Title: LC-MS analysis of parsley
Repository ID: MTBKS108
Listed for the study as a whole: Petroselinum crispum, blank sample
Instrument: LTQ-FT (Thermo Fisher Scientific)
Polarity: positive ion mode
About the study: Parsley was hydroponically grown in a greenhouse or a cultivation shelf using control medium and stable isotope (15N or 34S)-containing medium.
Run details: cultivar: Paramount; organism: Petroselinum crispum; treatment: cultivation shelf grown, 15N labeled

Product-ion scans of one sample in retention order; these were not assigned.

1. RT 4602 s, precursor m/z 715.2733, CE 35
productMz <- c(699.5641, 697.5922, 696.4282, 683.0012, 679.4561, 641.7834, 627.5662, 624.1911, 591.5536, 556.7353, 528.3945, 520.7078, 519.9736, 509.3942, 454.3624, 453.5165, 323.3893, 311.1354)
y <- c(34, 87, 100, 69, 55, 24, 43, 24, 28, 52, 41, 26, 31, 31, 32, 33, 38, 28)

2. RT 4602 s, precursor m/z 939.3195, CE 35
productMz <- c(921.7036, 920.8786, 895.6761, 894.7466, 808.5302, 793.5771, 782.2134, 755.5563, 739.4382, 697.4987, 663.3665, 653.3675, 631.3505, 621.2667, 579.4960, 513.2177, 512.4634, 435.4294)
y <- c(48, 39, 100, 49, 41, 32, 33, 42, 30, 71, 31, 40, 28, 30, 32, 51, 35, 58)

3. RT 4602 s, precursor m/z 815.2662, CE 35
productMz <- c(796.6249, 792.4951, 779.1797, 769.3168, 763.1206, 762.4766, 754.8908, 749.2321, 740.9131, 691.5146, 659.4142, 647.7734, 575.2057, 473.3743, 467.3698, 444.3781, 381.1699, 363.2968)
y <- c(62, 25, 24, 100, 28, 32, 44, 28, 43, 26, 35, 30, 57, 25, 33, 27, 26, 26)

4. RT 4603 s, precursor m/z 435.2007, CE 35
productMz <- c(426.3999, 417.3078, 407.3811, 404.8821, 403.0545, 399.3389, 393.3465, 388.8080, 377.3830, 374.2753, 347.2682, 339.3303, 309.1683, 293.1019, 269.2393, 245.2395, 205.1301, 179.1111)
y <- c(7, 100, 8, 5, 6, 11, 5, 9, 7, 4, 10, 5, 25, 4, 4, 9, 13, 5)

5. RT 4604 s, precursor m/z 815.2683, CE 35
productMz <- c(797.6405, 796.7038, 785.2809, 769.3660, 762.0423, 739.3442, 731.0741, 720.5776, 708.5595, 703.5932, 664.0588, 659.1551, 628.1091, 626.7880, 624.6641, 575.1713, 539.1580, 381.3303)
y <- c(100, 79, 25, 60, 31, 23, 75, 28, 28, 30, 22, 23, 28, 36, 22, 55, 25, 24)

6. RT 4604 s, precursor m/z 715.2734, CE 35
productMz <- c(700.3939, 697.6985, 696.5986, 685.3057, 684.0588, 678.2328, 671.3951, 668.4644, 652.8986, 649.9590, 585.4661, 564.5891, 554.6451, 544.6567, 534.4250, 516.4691, 363.2711, 339.1860)
y <- c(20, 52, 100, 20, 27, 20, 28, 34, 26, 30, 18, 21, 29, 29, 31, 21, 23, 22)

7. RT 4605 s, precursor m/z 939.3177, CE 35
productMz <- c(921.6524, 920.9999, 907.7818, 893.2715, 892.2720, 871.2028, 808.4860, 793.6733, 792.8596, 755.3847, 697.8076, 675.6534, 653.5981, 635.7610, 575.5508, 561.6849, 525.4878, 467.6586)
y <- c(100, 68, 36, 52, 64, 33, 31, 98, 34, 61, 42, 35, 32, 25, 28, 25, 27, 24)

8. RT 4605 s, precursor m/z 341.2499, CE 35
productMz <- c(323.2593, 305.2493, 135.0490, 121.0446)
y <- c(100, 3, 4, 3)

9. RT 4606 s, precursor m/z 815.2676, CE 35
productMz <- c(801.2272, 797.2520, 796.2092, 790.0132, 779.3958, 770.0714, 762.1149, 756.4828, 748.4109, 734.4774, 689.5563, 678.0847, 668.6371, 667.7249, 659.3451, 588.5040, 552.9485, 381.3315)
y <- c(79, 74, 59, 42, 54, 45, 57, 46, 48, 54, 52, 100, 83, 46, 41, 41, 73, 55)

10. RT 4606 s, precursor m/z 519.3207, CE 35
productMz <- c(501.4244, 459.2765, 185.1360, 184.0330)
y <- c(84, 3, 100, 3)

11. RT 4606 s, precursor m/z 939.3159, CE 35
productMz <- c(921.6191, 920.4512, 902.4183, 895.8475, 874.5128, 857.2871, 809.3148, 804.5672, 754.5638, 753.8088, 697.5137, 680.1950, 662.6100, 624.5165, 619.8046, 568.3295, 535.4796, 419.2797)
y <- c(100, 63, 57, 69, 36, 27, 47, 26, 36, 28, 45, 29, 47, 36, 27, 33, 38, 27)

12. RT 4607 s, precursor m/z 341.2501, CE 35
productMz <- c(323.2978, 305.3062, 247.1988, 149.1101, 146.9584, 135.0340, 120.9854, 109.0833)
y <- c(100, 3, 5, 2, 2, 3, 3, 3)

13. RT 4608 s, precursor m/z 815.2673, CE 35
productMz <- c(797.5521, 796.5183, 792.4948, 782.4437, 771.2029, 762.9813, 762.0347, 757.6768, 697.3320, 695.0842, 677.3066, 668.5457, 626.6676, 594.5491, 583.4607, 553.2159, 486.1926, 472.2710)
y <- c(75, 100, 33, 42, 39, 33, 31, 29, 31, 89, 38, 71, 33, 33, 42, 68, 35, 34)

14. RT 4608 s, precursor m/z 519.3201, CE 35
productMz <- c(501.4389, 185.0959)
y <- c(84, 100)

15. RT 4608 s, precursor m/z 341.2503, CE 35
productMz <- c(323.2470, 305.3260, 217.0950, 135.0930, 120.9974, 109.1331)
y <- c(100, 2, 2, 4, 4, 2)

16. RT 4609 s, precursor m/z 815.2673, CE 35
productMz <- c(798.5522, 797.5859, 784.5251, 771.9564, 770.1823, 763.3179, 762.6611, 757.5610, 753.5719, 695.2684, 685.4279, 677.2755, 659.3239, 657.6534, 585.4280, 553.2319, 545.3759, 240.9512)
y <- c(60, 100, 27, 31, 40, 31, 52, 31, 32, 25, 25, 48, 25, 28, 42, 43, 27, 25)

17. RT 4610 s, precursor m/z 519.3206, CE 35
productMz <- c(501.4847, 500.8365, 185.0500, 184.1485)
y <- c(68, 7, 100, 5)

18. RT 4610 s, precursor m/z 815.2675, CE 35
productMz <- c(805.5675, 797.5005, 796.5777, 769.3088, 768.5897, 762.1440, 754.8865, 750.6273, 734.6556, 684.8605, 677.1155, 603.5124, 578.6414, 485.0878, 467.4164, 463.2858, 385.3902, 241.0832)
y <- c(27, 100, 41, 36, 30, 30, 25, 24, 28, 29, 43, 32, 39, 50, 33, 25, 24, 37)

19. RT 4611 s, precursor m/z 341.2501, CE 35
productMz <- c(323.2739, 305.2905, 247.2922, 245.2661, 149.0955, 135.1213, 121.0952)
y <- c(100, 3, 5, 2, 2, 3, 3)

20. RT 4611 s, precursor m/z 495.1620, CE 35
productMz <- c(477.3600, 476.3567, 451.3023, 435.3426, 395.1631, 373.1321, 369.2718, 343.3311, 327.2375, 301.0884, 205.0506, 187.1088, 185.0846, 183.0847, 165.0001, 161.0568)
y <- c(8, 2, 9, 4, 100, 6, 3, 9, 5, 4, 13, 12, 11, 3, 4, 4)

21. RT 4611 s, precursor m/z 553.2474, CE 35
productMz <- c(535.4354, 534.6521, 477.2887, 423.2272, 405.2343)
y <- c(6, 2, 10, 8, 100)

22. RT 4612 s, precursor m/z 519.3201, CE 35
productMz <- c(501.5327, 500.5102, 185.0203)
y <- c(76, 2, 100)

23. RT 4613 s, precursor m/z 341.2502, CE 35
productMz <- c(341.2536, 323.3291, 217.1755, 161.0600, 135.0116, 121.0778)
y <- c(2, 100, 2, 3, 4, 2)

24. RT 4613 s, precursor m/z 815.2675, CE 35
productMz <- c(801.3677, 797.6108, 796.5807, 782.4916, 769.3148, 768.2526, 749.7719, 688.6606, 684.6212, 683.1360, 659.6723, 626.0588, 604.7269, 575.3218, 553.4219, 429.2193, 425.3672, 310.8774)
y <- c(24, 91, 100, 42, 19, 53, 25, 19, 27, 36, 20, 29, 33, 40, 22, 21, 23, 32)

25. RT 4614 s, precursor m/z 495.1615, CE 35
productMz <- c(477.4582, 451.4107, 435.2065, 395.2370, 373.0959, 369.2806, 343.2662, 327.1870, 301.1992, 205.1042, 186.9913, 185.0867, 183.1011, 165.0063, 161.0868)
y <- c(6, 10, 4, 100, 6, 2, 10, 3, 3, 14, 12, 13, 2, 4, 4)

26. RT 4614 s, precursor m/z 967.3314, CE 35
productMz <- c(958.7090, 951.9739, 950.7546, 948.8359, 931.5788, 923.2747, 908.5292, 907.8924, 897.4561, 896.4068, 879.7486, 819.9981, 727.3830, 622.2883, 534.8521, 482.9586, 480.0605, 427.3066)
y <- c(72, 69, 69, 100, 41, 33, 35, 47, 41, 33, 38, 46, 53, 37, 32, 70, 41, 38)

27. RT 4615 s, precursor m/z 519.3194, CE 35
productMz <- c(501.3865, 373.3163, 372.3641, 185.0232)
y <- c(89, 2, 2, 100)

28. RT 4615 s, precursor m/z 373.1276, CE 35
productMz <- c(355.3043, 354.4114, 345.3630, 327.2373, 312.2787, 311.3343, 205.0994, 187.0860, 185.0828, 183.0215, 177.0822, 164.9900, 161.1493, 153.0751, 151.0725, 143.0132, 141.0284, 132.9556)
y <- c(63, 40, 8, 17, 6, 7, 100, 74, 41, 44, 6, 45, 16, 7, 9, 9, 9, 17)

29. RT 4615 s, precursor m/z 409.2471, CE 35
productMz <- c(391.3488, 390.4219, 381.2679, 377.3573, 363.3221, 349.3835, 297.1878, 265.2501)
y <- c(19, 8, 100, 6, 76, 14, 3, 3)

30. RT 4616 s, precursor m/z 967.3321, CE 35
productMz <- c(949.8331, 949.0364, 940.3171, 934.8387, 931.6548, 921.4232, 906.6543, 905.8557, 878.1280, 836.6076, 822.5029, 812.0598, 708.8299, 636.2225, 602.1452, 600.5452, 593.2074, 529.3605)
y <- c(52, 100, 33, 36, 34, 54, 52, 32, 50, 62, 42, 35, 32, 36, 34, 28, 50, 27)

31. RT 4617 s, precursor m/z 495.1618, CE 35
productMz <- c(477.3818, 451.3499, 435.4081, 395.1684, 373.1776, 343.2360, 301.2521, 205.0698, 187.1110, 185.0706, 182.9907, 165.0726, 161.0041)
y <- c(5, 11, 3, 100, 5, 7, 3, 15, 12, 11, 3, 4, 5)

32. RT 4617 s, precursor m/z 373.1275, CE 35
productMz <- c(363.9018, 355.3190, 354.4246, 337.2985, 326.3378, 313.2836, 303.2643, 233.0307, 205.0148, 187.0963, 185.0244, 183.0993, 177.0788, 165.0078, 163.1211, 161.0462, 150.9256, 133.1068)
y <- c(8, 43, 31, 11, 15, 6, 6, 9, 100, 64, 32, 27, 6, 40, 8, 29, 9, 15)

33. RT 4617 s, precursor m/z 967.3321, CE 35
productMz <- c(953.3150, 950.0015, 944.8619, 935.6520, 931.8685, 923.5963, 891.7945, 876.3383, 869.2980, 794.0355, 724.6031, 677.3380, 659.4029, 631.7911, 603.6988, 547.1802, 495.2353, 451.4460)
y <- c(4, 19, 2, 4, 4, 3, 4, 2, 6, 2, 3, 3, 2, 2, 2, 3, 100, 4)

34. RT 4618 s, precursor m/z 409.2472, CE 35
productMz <- c(391.3827, 381.2631, 377.3996, 363.3132, 349.2618, 297.2633, 265.2684)
y <- c(15, 100, 5, 74, 14, 3, 3)

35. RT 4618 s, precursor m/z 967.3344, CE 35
productMz <- c(948.8347, 903.9044, 889.4828, 865.6766, 856.9058, 846.6322, 844.5548, 829.7735, 825.6451, 771.1880, 737.2145, 664.7221, 628.3898, 559.2545, 499.7832, 488.5615, 417.5109, 286.9620)
y <- c(100, 14, 31, 14, 28, 36, 20, 11, 19, 18, 15, 14, 20, 18, 15, 15, 13, 18)

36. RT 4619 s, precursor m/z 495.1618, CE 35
productMz <- c(477.3839, 451.2973, 435.3365, 395.1737, 373.1353, 369.2618, 343.2395, 301.1401, 205.1058, 187.1159, 185.0051, 182.9511, 165.0750, 161.0021)
y <- c(3, 9, 3, 100, 5, 3, 6, 2, 13, 14, 12, 2, 5, 5)

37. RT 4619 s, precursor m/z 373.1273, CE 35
productMz <- c(355.3512, 354.3537, 337.3385, 327.3347, 326.6823, 243.2549, 233.0409, 205.0060, 187.1157, 184.9206, 183.0734, 164.9973, 163.0984, 161.0371, 151.0234, 143.0898, 141.1175, 133.0448)
y <- c(69, 24, 8, 27, 6, 5, 8, 100, 78, 36, 28, 45, 6, 29, 8, 7, 14, 10)

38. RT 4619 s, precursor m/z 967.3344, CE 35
productMz <- c(949.4573, 931.6187, 923.6559, 888.5624, 877.7240, 867.4382, 840.6037, 838.9699, 793.6890, 706.5159, 694.2305, 643.3362, 623.6644, 607.8110, 495.2618, 417.4243, 395.0789, 317.2792)
y <- c(14, 8, 5, 4, 5, 4, 10, 8, 4, 4, 5, 4, 4, 4, 100, 4, 5, 4)

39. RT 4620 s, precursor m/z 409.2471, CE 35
productMz <- c(391.3739, 381.2382, 377.3527, 363.3263, 349.3007, 297.3141, 265.3229)
y <- c(16, 100, 6, 67, 14, 2, 4)

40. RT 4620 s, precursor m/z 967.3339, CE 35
productMz <- c(951.2090, 949.5822, 948.6485, 943.4348, 925.3382, 922.4899, 890.2097, 881.6423, 862.8303, 837.7149, 836.9004, 775.5124, 774.9062, 693.7294, 677.3588, 610.8851, 594.1441, 475.4741)
y <- c(100, 88, 69, 20, 63, 38, 33, 23, 20, 96, 22, 23, 26, 30, 37, 32, 23, 29)

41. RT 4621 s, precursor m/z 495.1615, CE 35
productMz <- c(477.4063, 451.2644, 435.3900, 395.1474, 373.1324, 343.1797, 301.2788, 205.1263, 187.0444, 185.0051, 182.9441, 165.0609, 161.0594)
y <- c(4, 10, 2, 100, 6, 5, 2, 14, 11, 13, 3, 5, 5)

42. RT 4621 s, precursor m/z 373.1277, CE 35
productMz <- c(355.2711, 354.3468, 345.3748, 327.3214, 326.3297, 297.2029, 289.1956, 233.1636, 205.0680, 187.0917, 185.1158, 182.9796, 165.0401, 162.9533, 161.0645, 143.0907, 133.0706, 131.0857)
y <- c(54, 45, 7, 17, 15, 6, 6, 8, 100, 85, 49, 40, 45, 11, 26, 6, 13, 8)

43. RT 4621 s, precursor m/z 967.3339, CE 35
productMz <- c(952.0153, 949.7291, 933.4532, 923.7075, 902.4382, 829.5377, 807.6813, 805.7253, 787.8072, 749.3528, 725.3701, 708.6222, 679.4282, 630.4426, 563.9194, 559.2990, 495.2659, 395.0774)
y <- c(5, 7, 7, 3, 5, 5, 3, 12, 3, 4, 2, 3, 3, 3, 4, 3, 100, 11)

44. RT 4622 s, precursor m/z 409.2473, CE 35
productMz <- c(391.3473, 381.2490, 377.4577, 363.3817, 362.7376, 349.3759, 297.2327, 265.1479)
y <- c(13, 100, 5, 71, 4, 11, 3, 3)

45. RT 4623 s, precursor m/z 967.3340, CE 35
productMz <- c(952.3855, 948.3963, 935.6569, 931.2285, 925.1891, 923.2027, 907.6365, 905.5079, 900.3616, 890.5754, 859.4662, 825.6277, 800.6837, 705.3160, 664.9540, 625.7374, 512.2604, 344.2312)
y <- c(45, 51, 61, 54, 47, 93, 100, 54, 80, 51, 47, 55, 60, 77, 42, 66, 58, 44)

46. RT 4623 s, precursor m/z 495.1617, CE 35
productMz <- c(477.3607, 451.3889, 435.3361, 395.1641, 373.1151, 343.3160, 327.1063, 205.0948, 187.0357, 185.1000, 183.0590, 165.0686, 161.0891)
y <- c(4, 10, 3, 100, 7, 3, 3, 15, 13, 12, 3, 4, 4)

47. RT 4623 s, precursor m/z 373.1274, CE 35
productMz <- c(363.2713, 355.2465, 354.2785, 345.4045, 327.2249, 283.1413, 233.1121, 205.0222, 187.0833, 185.0272, 183.0934, 165.1161, 163.0295, 161.0643, 151.0886, 143.0470, 141.0391, 133.0949)
y <- c(6, 64, 32, 6, 10, 7, 8, 100, 66, 44, 25, 43, 11, 17, 7, 8, 6, 11)

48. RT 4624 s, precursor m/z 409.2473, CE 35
productMz <- c(391.4029, 381.3139, 380.4159, 377.2619, 363.3893, 349.3127, 297.3268, 265.1604)
y <- c(18, 100, 6, 6, 81, 15, 3, 4)

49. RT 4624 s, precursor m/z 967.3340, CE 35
productMz <- c(949.6585, 935.8755, 932.4214, 931.1879, 916.3614, 905.7604, 837.3701, 764.6500, 742.2763, 741.4272, 723.7165, 707.7503, 707.0703, 587.6085, 563.5769, 501.4165, 495.2762, 455.3090)
y <- c(35, 6, 9, 10, 14, 9, 6, 8, 6, 6, 6, 13, 10, 11, 8, 6, 100, 7)

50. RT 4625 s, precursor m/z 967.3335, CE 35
productMz <- c(949.1964, 948.3397, 939.2516, 933.4418, 931.8774, 931.2074, 847.3437, 843.8513, 837.3887, 815.4507, 804.2574, 757.7332, 604.3008, 595.5903, 574.2401, 539.5877, 538.2380, 495.4384)
y <- c(100, 78, 49, 55, 55, 79, 61, 63, 60, 55, 50, 63, 53, 61, 42, 51, 58, 69)

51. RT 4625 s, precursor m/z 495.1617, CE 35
productMz <- c(477.4357, 451.3545, 435.4545, 395.2255, 373.0815, 343.2972, 205.0565, 187.0293, 185.1133, 183.0335, 165.0678, 161.0977)
y <- c(4, 9, 2, 100, 5, 3, 14, 12, 11, 3, 4, 5)

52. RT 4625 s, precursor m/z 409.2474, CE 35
productMz <- c(391.3401, 390.4746, 381.2363, 377.4115, 363.3039, 349.3853, 297.2540, 265.2285)
y <- c(17, 7, 100, 5, 69, 14, 3, 3)

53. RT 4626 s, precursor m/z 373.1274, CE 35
productMz <- c(363.7033, 355.3203, 354.3837, 341.3207, 337.2978, 327.2289, 309.3738, 301.2592, 279.1888, 205.0851, 187.1438, 185.1227, 183.0740, 177.1515, 165.0018, 163.0249, 161.0046, 133.0526)
y <- c(17, 64, 56, 7, 5, 13, 8, 5, 8, 100, 54, 50, 22, 7, 27, 6, 17, 6)

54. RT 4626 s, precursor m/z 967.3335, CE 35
productMz <- c(950.7600, 949.4697, 935.9471, 931.7281, 924.2986, 900.2208, 893.3043, 838.3740, 819.8283, 797.5757, 793.7363, 759.8008, 731.3327, 708.6273, 647.5833, 611.3444, 495.2948, 395.3680)
y <- c(38, 56, 21, 13, 24, 30, 18, 26, 16, 13, 12, 12, 22, 19, 22, 12, 100, 13)

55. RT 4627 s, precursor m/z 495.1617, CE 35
productMz <- c(477.5260, 451.2739, 435.2627, 395.2055, 373.0961, 343.2858, 205.1148, 187.1475, 185.0056, 183.0190, 165.0011, 161.0907)
y <- c(3, 11, 2, 100, 4, 2, 15, 11, 10, 4, 5, 5)

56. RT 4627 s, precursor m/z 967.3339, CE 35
productMz <- c(949.7264, 897.7315, 878.8286, 861.8792, 853.5710, 837.4744, 835.7068, 800.6169, 770.0328, 760.5594, 719.5764, 709.2313, 643.8155, 620.3427, 611.6509, 495.2023, 408.1137, 336.3083)
y <- c(100, 71, 55, 59, 33, 51, 50, 44, 39, 38, 34, 35, 46, 36, 50, 34, 37, 42)

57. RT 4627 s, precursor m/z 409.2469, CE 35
productMz <- c(391.3662, 381.3301, 380.4331, 377.3940, 363.2874, 349.3555, 297.2914, 265.2171)
y <- c(14, 100, 5, 5, 70, 12, 3, 3)

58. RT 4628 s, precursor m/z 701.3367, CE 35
productMz <- c(683.4506, 625.4858, 571.4653, 570.6869, 553.4719, 552.7111, 539.5352, 467.3558, 449.3293, 391.3745)
y <- c(3, 7, 12, 3, 100, 13, 4, 3, 3, 8)

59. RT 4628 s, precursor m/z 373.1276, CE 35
productMz <- c(358.2774, 355.3564, 345.1296, 337.2817, 327.2672, 326.2754, 275.2296, 233.1399, 205.1104, 187.1489, 185.0782, 183.0865, 176.9348, 165.0085, 161.0585, 151.0774, 143.0478, 133.0455)
y <- c(18, 95, 14, 11, 29, 16, 9, 11, 100, 62, 90, 28, 16, 40, 13, 11, 10, 22)

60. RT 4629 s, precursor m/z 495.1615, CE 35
productMz <- c(477.3317, 476.1931, 451.2122, 395.2107, 373.1121, 365.0594, 343.2467, 205.0018, 187.0620, 185.1012, 182.9988, 165.1071, 161.0295)
y <- c(6, 2, 9, 100, 5, 2, 2, 14, 13, 13, 2, 5, 4)

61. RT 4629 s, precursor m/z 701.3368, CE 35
productMz <- c(683.5938, 625.5142, 571.4903, 570.7241, 554.2645, 553.3383, 539.5445, 467.4387, 449.4085, 391.4642)
y <- c(3, 5, 8, 2, 2, 100, 3, 4, 2, 7)

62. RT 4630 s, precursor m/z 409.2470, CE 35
productMz <- c(391.3328, 381.3116, 377.1936, 363.2846, 349.3588, 297.2947, 265.2372)
y <- c(16, 100, 6, 73, 14, 3, 2)

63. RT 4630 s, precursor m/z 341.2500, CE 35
productMz <- c(323.2888, 305.3198, 231.1430, 149.0919, 135.0285, 121.0595, 109.0330)
y <- c(100, 4, 2, 2, 4, 4, 2)

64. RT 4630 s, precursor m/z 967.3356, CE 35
productMz <- c(953.3772, 949.3718, 948.5106, 940.4050, 921.3900, 915.3490, 912.7566, 905.7676, 876.9221, 841.0757, 836.4005, 782.9620, 722.3192, 707.5342, 557.6099, 504.3861, 432.2956, 415.2059)
y <- c(76, 47, 100, 28, 56, 36, 25, 54, 28, 34, 32, 36, 29, 31, 26, 26, 33, 30)

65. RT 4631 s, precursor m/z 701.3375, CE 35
productMz <- c(683.7281, 625.4703, 571.3878, 553.4641, 552.5634, 539.5056, 467.3373, 391.3984)
y <- c(2, 5, 12, 100, 11, 4, 3, 8)

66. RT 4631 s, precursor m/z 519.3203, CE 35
productMz <- c(501.3976, 185.0031)
y <- c(100, 39)

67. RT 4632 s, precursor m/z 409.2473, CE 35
productMz <- c(391.3954, 381.3331, 380.2552, 377.3094, 363.3035, 349.4261, 297.2732, 265.2688)
y <- c(19, 100, 4, 6, 74, 12, 3, 4)

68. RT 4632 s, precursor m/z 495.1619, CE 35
productMz <- c(477.3965, 476.5307, 451.2984, 449.3604, 448.2280, 435.3624, 395.1512, 373.0354, 365.0977, 205.0789, 187.1218, 185.0469, 183.0541, 165.0752, 161.0581)
y <- c(9, 4, 12, 3, 2, 3, 100, 5, 2, 14, 9, 13, 3, 5, 6)

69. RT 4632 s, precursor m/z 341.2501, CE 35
productMz <- c(323.2985, 322.6547, 313.3566, 299.3375, 245.2172, 231.1967, 217.0986, 175.1060, 149.1547, 147.0618, 134.9941, 123.1350, 121.1046, 108.9548)
y <- c(100, 8, 2, 3, 2, 3, 2, 2, 2, 2, 3, 2, 3, 2)

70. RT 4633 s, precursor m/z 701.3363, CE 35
productMz <- c(683.3828, 625.4222, 571.5523, 570.8665, 553.4764, 552.7097, 539.4335, 467.2102, 449.3334, 391.3879)
y <- c(4, 6, 11, 4, 100, 15, 4, 3, 2, 8)

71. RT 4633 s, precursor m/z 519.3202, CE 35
productMz <- c(501.4070, 185.0441)
y <- c(100, 38)

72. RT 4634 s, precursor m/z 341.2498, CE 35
productMz <- c(323.2614, 305.1419, 217.2370, 161.0173, 135.0102, 121.0138, 109.0652)
y <- c(100, 3, 2, 2, 4, 2, 2)

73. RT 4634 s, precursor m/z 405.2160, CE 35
productMz <- c(387.2988, 386.4398, 377.3437, 369.4161, 359.1996, 344.9560, 341.2975, 335.3449, 317.2062, 309.3575, 307.2706, 291.3335, 289.2221, 277.2184, 275.2797, 273.2505, 257.1543, 189.1233)
y <- c(100, 7, 28, 5, 14, 5, 10, 7, 10, 5, 6, 15, 5, 5, 15, 5, 13, 5)

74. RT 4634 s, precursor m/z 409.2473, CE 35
productMz <- c(391.3990, 381.3084, 377.2716, 363.3404, 349.4186, 348.7893, 297.3322, 265.3325)
y <- c(19, 100, 7, 70, 12, 2, 3, 3)
